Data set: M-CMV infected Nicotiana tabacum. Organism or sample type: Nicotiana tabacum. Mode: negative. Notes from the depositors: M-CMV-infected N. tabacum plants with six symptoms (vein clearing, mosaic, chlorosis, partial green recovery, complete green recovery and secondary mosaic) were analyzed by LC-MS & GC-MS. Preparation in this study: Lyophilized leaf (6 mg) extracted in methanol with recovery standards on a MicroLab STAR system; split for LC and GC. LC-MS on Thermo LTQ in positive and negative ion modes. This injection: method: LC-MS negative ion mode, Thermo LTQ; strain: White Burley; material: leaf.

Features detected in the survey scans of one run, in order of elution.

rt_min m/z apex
5.20 290.3 2.6e3
5.20 695.5 2.5e3
5.20 357.2 2.4e3
5.20 727.5 1.7e3
5.20 509.3 1.3e3
5.20 949.2 1.2e3
5.20 661.5 9.7e2
5.20 932.4 9.5e2
5.20 665.3 9.3e2
5.20 469.4 6.9e2
5.20 909.6 6.1e2
5.21 579.2 5.1e3
5.21 456.2 4.9e3
5.21 455.6 3.2e3
5.21 745.5 2.9e3
5.21 697.7 2.7e3
5.21 383.2 2.7e3
5.21 460.6 2.2e3
5.21 396.5 2.0e3
5.21 813.6 2.0e3
5.21 489.4 1.8e3
5.21 412.3 1.8e3
5.21 393.5 1.6e3
5.21 818.2 1.6e3
5.21 453.4 1.4e3
5.21 402.4 1.4e3
5.21 399.3 1.4e3
5.21 433.4 1.1e3
5.21 431.4 1.1e3
5.21 565.3 1.1e3
5.21 679.1 1.1e3
5.21 394.4 1.0e3
5.21 939.3 9.1e2
5.21 743.4 8.7e2
5.21 758.6 8.6e2
5.21 499.4 8.3e2
5.21 668.6 8.2e2
5.21 531.3 8.2e2
5.21 495.2 7.2e2
5.21 965.5 6.6e2
